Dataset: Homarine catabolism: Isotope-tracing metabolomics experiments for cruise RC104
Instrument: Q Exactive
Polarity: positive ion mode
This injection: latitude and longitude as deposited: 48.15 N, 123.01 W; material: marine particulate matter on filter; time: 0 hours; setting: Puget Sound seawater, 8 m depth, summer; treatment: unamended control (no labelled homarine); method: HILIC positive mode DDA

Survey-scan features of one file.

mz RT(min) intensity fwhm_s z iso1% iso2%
274.2122 2.40 3.1e5 6 - - -
204.1229 2.40 3.0e5 8 1 10 -
152.1069 2.40 2.8e5 6 - - -
229.1544 2.40 2.2e5 6 - - -
458.3220 2.40 1.9e5 6 1 30 -
388.2801 2.40 1.8e5 4 - - -
386.2644 2.40 1.7e5 4 - - -
530.3910 2.40 1.7e5 4 1 30 -
280.1751 2.40 1.6e5 4 - - -
298.1493 2.40 1.6e5 4 - - -
217.1068 2.40 1.4e5 6 - - -
210.1123 2.40 1.4e5 6 - - -
203.1389 2.40 1.4e5 6 - - -
453.3068 2.40 1.3e5 6 1 29 -
99.0444 2.40 1.3e5 6 - - -
338.2433 2.40 1.2e5 8 1 27 -
318.1908 2.40 1.1e5 4 - - -
110.0603 2.40 1.1e5 23 - - -
214.1435 2.40 1.1e5 6 - - -
471.3173 2.40 1.0e5 4 - - -
341.2067 2.40 1.0e5 4 - - -
232.1541 2.40 9.7e4 6 - - -
249.1806 2.40 9.4e4 8 - - -
454.2908 2.40 9.0e4 6 - - -
187.0963 2.40 8.9e4 7 - - -
230.1384 2.40 8.8e4 6 - - -
299.7119 2.40 8.5e4 4 - - -
252.1439 2.40 8.5e4 3 - - -
213.1596 2.40 8.1e4 6 - - -
416.3226 2.40 8.0e4 4 - - -
311.1961 2.40 7.8e4 4 - - -
132.1019 2.40 7.6e4 10 - - -
386.2281 2.40 7.3e4 6 - - -
287.2074 2.40 7.2e4 4 - - -
176.1068 2.40 7.2e4 6 - - -
381.1988 2.40 7.2e4 6 - - -
469.3017 2.40 6.5e4 4 - - -
483.3174 2.40 6.4e4 7 - - -
499.3124 2.40 6.3e4 4 - - -
314.1805 2.40 5.8e4 4 - - -
259.1650 2.40 5.4e4 6 - - -
390.2957 2.40 5.1e4 7 - - -
156.1018 2.40 5.0e4 8 - - -
424.2801 2.40 4.9e4 6 - - -
355.2222 2.40 4.7e4 4 - - -
166.1225 2.40 4.5e4 7 - - -
372.2488 2.41 2.4e6 4 1 18 2
284.1700 2.41 1.7e6 6 1 10 -
267.1435 2.41 5.8e5 6 1 11 -
417.3066 2.41 3.1e5 6 1 24 -
249.1330 2.41 2.4e5 4 - - -
273.1805 2.41 1.9e5 7 - - -
312.2013 2.41 9.9e4 4 - - -
358.2332 2.41 9.7e4 17 - - -
258.1333 2.41 9.4e4 4 - - -
197.1285 2.41 8.8e4 7 - - -
426.2564 2.41 6.3e4 4 - - -
131.1179 2.41 6.1e4 13 - - -
206.1385 2.41 5.5e4 7 - - -
198.1236 2.41 4.9e4 4 - - -
180.1017 2.41 4.8e4 7 - - -
303.1910 2.41 4.8e4 4 - - -
340.2227 2.44 1.6e5 10 1 16 -
328.2087 2.44 5.8e4 16 - - -
403.2912 2.44 4.7e4 17 - - -
159.1127 2.46 2.0e5 17 1 8 -
283.1510 2.46 1.4e5 15 - - -
142.0862 2.46 1.3e5 17 - - -
257.1129 2.48 8.5e4 27 - - -
258.1810 2.51 3.8e5 44 1 11 -
128.9535 2.56 1.9e5 162 - - -
225.1595 2.63 6.9e5 35 1 12 -
260.1126 2.68 9.1e4 31 1 12 -
288.2278 2.71 1.0e5 37 1 14 -
96.0448 2.75 2.7e5 29 1 5 -
123.0553 2.85 7.5e4 32 1 8 -
99.0556 2.87 3.1e5 32 1 5 -
185.1032 2.87 2.7e5 29 1 8 -
116.0708 3.17 4.6e4 31 - - -
87.0558 3.41 5.9e5 27 - - -
150.1124 3.76 1.1e5 43 1 7 -
227.1388 3.83 1.7e5 33 1 11 -
252.1089 3.83 1.1e5 36 1 12 -
210.1123 3.83 4.8e4 43 1 17 -
111.0443 3.86 2.3e5 27 1 7 -
121.0398 3.86 1.8e5 25 1 7 -
139.0501 3.86 1.5e5 27 1 6 -
145.0970 3.88 4.8e5 25 1 6 -
100.0760 3.88 3.7e5 40 1 6 -
128.0706 3.88 3.3e5 27 1 6 -
190.1548 3.91 6.5e4 25 1 9 -
372.2489 3.96 2.8e5 39 1 19 -
230.1385 4.03 1.2e5 37 1 13 -
124.0393 4.11 3.4e5 25 1 6 -
214.0643 4.38 1.4e5 32 1 8 5
232.1541 4.43 1.5e5 38 1 14 -
268.1037 4.97 5.4e5 38 1 11 -
136.0617 5.18 3.6e6 29 1 5 -
137.0587 5.18 6.1e4 29 - - -
107.9671 5.26 1.2e5 77 - - -
